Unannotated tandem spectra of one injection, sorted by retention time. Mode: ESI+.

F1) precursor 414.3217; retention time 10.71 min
m/e,norm. int.
85.1013,20
89.0598,43
93.0699,7
121.0649,64
133.0860,23
147.0806,5
165.0912,41
177.1125,7
183.1019,4
209.1175,11
227.1270,3
247.2055,6
271.1539,100
291.2317,7
397.2946,9

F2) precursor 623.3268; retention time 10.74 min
m/e,norm. int.
82.0393,1
83.0492,1
97.0260,4
139.0730,7
155.0679,8
197.1147,1
213.1105,3
255.1570,2
271.1521,2
313.1978,5
329.1931,20
331.2091,1
371.2408,3
387.2355,11
419.2082,3
452.1882,4
511.2005,1
623.3257,100

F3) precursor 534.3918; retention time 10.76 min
m/e,norm. int.
86.0965,11
104.1070,100
124.9998,5
184.0732,14
534.3932,21

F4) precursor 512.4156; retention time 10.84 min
m/e,norm. int.
85.1013,19
87.0442,4
89.0598,100
97.1012,4
99.1169,3
111.1169,3
117.0910,5
133.0860,54
177.1122,17
213.2214,2
221.1386,3
257.2475,7
283.1751,2
301.2731,4
327.2013,8
447.3468,6
495.3891,13

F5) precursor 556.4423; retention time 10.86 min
m/e,norm. int.
83.0851,2
85.1013,18
87.0442,4
89.0598,100
91.0573,9
97.1011,3
115.0754,3
117.0912,5
122.9269,2
131.0705,5
133.0859,54
167.0556,5
175.1321,3
177.1123,20
195.9377,3
257.2469,4
301.2737,4
371.2276,8
418.9946,24
447.3446,4
489.0559,17
497.3054,3
539.4197,8

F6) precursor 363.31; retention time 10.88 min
m/e,norm. int.
85.1013,17
89.0597,100
97.1012,2
107.0703,6
133.0859,35
151.0966,4
177.1122,6
195.1227,18
363.3095,5

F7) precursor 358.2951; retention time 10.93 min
m/e,norm. int.
81.0700,3
83.0857,3
90.0550,100
95.0857,4
97.1012,4
109.1011,2
121.1013,4
135.1165,4
233.2267,3
251.2370,2
280.2630,4
340.2850,18
358.2977,3

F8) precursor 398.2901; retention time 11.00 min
m/e,norm. int.
85.1012,14
105.0699,2
117.0547,100
121.0648,6
133.0649,5
135.0804,3
149.0961,11
165.0912,3
177.0911,13
255.1226,37

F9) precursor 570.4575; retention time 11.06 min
m/e,norm. int.
83.0857,3
85.1013,18
87.0443,5
89.0598,100
97.1013,5
111.1168,4
117.0910,6
133.0860,59
177.1123,17
221.1386,4
271.2628,7
283.1759,3
315.2891,4
371.2272,8
447.3461,6
553.4308,7

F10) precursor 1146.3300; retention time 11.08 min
m/e,norm. int.
91.0574,75
127.0750,2
149.0448,14
167.0557,28
223.0634,11
225.0435,21
239.0951,17
268.9780,17
281.0511,10
283.0306,3
285.0092,62
299.0612,72
303.0202,5
341.0201,3
342.9978,8
344.9770,5
355.0702,100
359.0284,77
371.1010,18
373.0799,13
415.0353,3
429.0893,28
445.1195,3
447.3483,5
476.8233,2
595.0085,3

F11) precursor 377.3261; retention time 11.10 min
m/e,norm. int.
83.0857,2
85.1013,15
89.0598,100
97.1012,3
107.0702,6
123.0805,2
133.0860,34
151.0967,6
177.1124,6
195.1228,21
377.3262,3

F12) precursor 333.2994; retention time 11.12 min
m/e,norm. int.
85.1013,16
89.0598,100
107.0703,5
133.0860,19
151.0966,31

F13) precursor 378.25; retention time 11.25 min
m/e,norm. int.
117.0546,13
129.0183,100
139.0028,3
151.0965,2
157.0133,8
179.0915,6
185.0809,80
259.1539,16

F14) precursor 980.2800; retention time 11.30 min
m/e,norm. int.
91.0574,50
149.0449,16
167.0555,43
221.0842,16
225.0434,35
227.0221,8
239.0952,52
268.9787,4
281.0510,10
283.0288,7
285.0092,22
295.1022,4
299.0612,100
341.0190,4
342.9980,4
344.9768,14
355.0704,32
359.0286,54
373.0806,2
415.0369,13
418.9968,4
429.0890,22
447.3469,5
503.1072,6

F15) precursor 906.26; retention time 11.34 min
m/e,norm. int.
91.0574,86
149.0455,9
167.0556,67
221.0850,23
225.0433,41
227.0242,6
239.0947,77
268.9786,6
281.0512,16
285.0092,55
299.0617,83
305.3075,4
341.0201,5
342.9977,8
344.9777,10
355.0700,92
359.0281,100
373.0764,6
415.0358,9
418.9941,17
429.0877,60
447.3488,9

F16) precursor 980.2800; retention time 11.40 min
m/e,norm. int.
91.0574,46
149.0447,17
167.0556,37
221.0839,11
225.0431,31
227.0221,7
239.0949,43
281.0515,11
283.0297,6
285.0091,20
295.1038,3
299.0612,100
341.0194,4
342.9979,5
344.9757,11
355.0699,33
359.0287,51
373.0809,3
415.0374,11
418.9938,6
429.0889,24
447.3458,6
503.1039,5

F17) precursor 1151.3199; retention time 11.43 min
m/e,norm. int.
91.0574,100
92.0566,7
93.0542,16
149.0448,15
167.0553,32
168.0556,4
169.0521,12
225.0427,18
227.0403,5
239.0948,5
241.0931,4
270.9761,4
285.0096,32
286.0093,17
287.0067,26
288.0066,13
299.0596,36
300.0623,27
301.0602,31
302.0600,12
355.0696,42
356.0711,44
357.0682,46
358.0696,24
359.0278,28
359.0671,7
360.0283,21
361.0255,38
362.0268,21
371.0998,4
375.0808,4
429.0885,5
430.0898,5
431.0861,13
432.0876,6
447.3478,15

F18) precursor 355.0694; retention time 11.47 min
m/e,norm. int.
75.0264,3
91.0574,100
93.0366,3
114.0733,3
266.9984,3
268.9782,25
285.0093,89
303.0202,13
355.0702,76

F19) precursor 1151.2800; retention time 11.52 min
m/e,norm. int.
91.0574,100
93.0543,14
149.0449,15
167.0556,29
168.0566,6
223.0639,7
225.0428,8
226.0432,8
227.0411,6
239.0952,7
268.9775,7
270.9767,6
285.0085,33
286.0097,20
287.0061,27
288.0067,7
299.0608,41
300.0622,24
301.0587,33
302.0594,15
355.0711,49
356.0714,47
357.0677,60
358.0684,32
359.0276,35
359.0671,10
360.0288,28
361.0263,47
362.0278,17
363.0230,6
372.1013,7
373.0979,7
431.0849,19
432.0877,6
447.3462,16
1151.2720,23

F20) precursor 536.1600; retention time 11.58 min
m/e,norm. int.
91.0574,12
149.0449,12
167.0555,29
221.0843,2
223.0639,4
225.0431,4
239.0950,8
281.0505,11
283.0300,6
299.0613,100
344.9767,14
359.0288,10
415.0369,14
447.3473,3
503.1076,5

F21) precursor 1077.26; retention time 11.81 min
m/e,norm. int.
91.0574,100
92.0564,11
93.0540,10
116.0475,6
149.0456,7
167.0552,29
182.2347,5
223.0639,14
225.0430,21
285.0092,40
286.0099,24
287.0072,28
288.0065,6
288.3359,6
299.0608,38
300.0623,29
301.0571,42
302.0577,10
303.0197,6
305.0202,6
355.0701,33
356.0719,45
357.0685,50
357.7802,6
358.0689,28
359.0284,20
359.0671,9
360.0292,9
361.0258,32
362.0279,13
373.0968,8
431.0860,13
521.6732,6
1041.8225,7
1077.2611,83

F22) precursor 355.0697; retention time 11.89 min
m/e,norm. int.
82.9449,7
90.9768,3
91.0574,100
114.0738,2
266.9996,3
268.9778,24
285.0094,89
303.0203,13
355.0703,72

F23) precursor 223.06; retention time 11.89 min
m/e,norm. int.
80.0581,5
91.0567,7
135.0567,6
223.0635,100

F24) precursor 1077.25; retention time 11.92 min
m/e,norm. int.
91.0574,100
91.9301,5
92.0567,8
93.0540,6
167.0557,25
168.0559,6
224.0646,5
225.0419,8
239.0939,7
283.0310,4
285.0082,30
286.0101,26
287.0069,33
288.0051,8
299.0609,44
300.0618,10
301.0594,29
302.0588,19
355.0694,38
356.0708,34
357.0670,47
358.0692,23
359.0286,24
360.0301,19
361.0266,35
362.0269,23
372.1024,7
431.0860,10
447.3474,18
471.8741,5
550.9208,5
781.6085,5
998.2248,5
1012.8797,6
1077.2631,55

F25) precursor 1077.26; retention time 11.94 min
m/e,norm. int.
77.8772,5
91.0574,100
92.0569,6
93.0542,9
167.0555,24
168.0559,6
225.0427,22
226.0432,9
227.0406,5
239.0958,6
268.9775,6
270.9760,7
285.0085,43
286.0086,24
287.0070,27
288.0094,5
299.0598,35
300.0625,25
301.0606,33
302.0602,17
355.0708,45
356.0705,41
357.0683,52
358.0685,25
359.0288,30
359.0686,9
360.0286,28
361.0278,30
362.0266,24
363.0247,7
375.0807,5
430.0883,6
432.0857,6
447.3477,9
457.0193,5
1077.2633,81

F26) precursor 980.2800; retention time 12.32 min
m/e,norm. int.
91.0574,48
149.0449,16
167.0555,42
221.0843,13
225.0430,33
227.0222,7
239.0950,51
268.9776,4
281.0504,10
283.0302,6
285.0092,21
295.1028,5
299.0611,100
303.0201,3
324.9855,3
341.0177,4
342.9970,5
344.9767,14
355.0702,35
359.0287,55
373.0807,4
415.0370,11
418.9942,6
429.0887,22
447.3469,7
503.1070,5

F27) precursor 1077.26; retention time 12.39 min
m/e,norm. int.
91.0574,100
92.0568,6
93.0542,15
149.0450,6
167.0556,28
169.0524,10
225.0432,14
226.0419,4
227.0411,5
268.9769,5
285.0082,41
286.0100,24
287.0056,31
288.0094,13
299.0600,38
300.0624,30
301.0587,40
302.0601,13
355.0699,42
356.0702,33
357.0681,49
358.0667,26
359.0283,25
359.0678,11
360.0286,25
361.0258,42
362.0284,16
363.0242,5
371.1010,4
372.1013,5
373.0989,5
430.0858,6
431.0881,12
432.0888,6
447.3481,13
1077.2621,75

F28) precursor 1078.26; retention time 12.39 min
m/e,norm. int.
88.9176,3
91.0575,54
93.0545,6
167.0556,14
183.0705,3
270.9747,4
274.8748,3
285.0102,15
286.0094,14
287.0078,8
288.0069,4
289.0040,4
299.0616,19
300.0612,18
301.0592,17
355.0710,15
356.0725,14
357.0706,25
358.0690,15
359.0280,8
359.0678,7
360.0266,6
360.8798,4
361.0263,21
362.0272,15
363.0255,7
431.0881,6
447.3412,5
634.8265,4
651.3298,4
759.9913,5
1078.2635,100

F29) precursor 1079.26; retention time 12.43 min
m/e,norm. int.
79.0113,5
91.0574,29
113.9840,6
114.0719,6
150.9182,6
175.2031,7
251.2535,7
287.0083,9
299.0620,11
301.0591,8
314.0442,7
355.0674,7
357.0699,11
360.0295,6
361.0236,7
532.1492,7
1079.2659,100

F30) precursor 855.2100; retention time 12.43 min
m/e,norm. int.
91.0576,24
167.0551,3
285.0095,4
286.0097,3
287.0062,5
299.0613,5
301.0611,4
356.0699,3
357.0692,6
358.0667,11
360.0283,3
361.0291,5
478.3950,3
616.4379,3
809.4656,3
855.2059,100

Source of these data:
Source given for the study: environmental samples
MS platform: Q Exactive
Preparation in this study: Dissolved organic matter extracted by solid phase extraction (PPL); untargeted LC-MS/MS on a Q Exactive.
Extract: solid phase extraction PPL
Setting: coral reef incubation experiment
Material: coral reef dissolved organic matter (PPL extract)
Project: Coral reef DOM - REACTOME Hawaii 2017
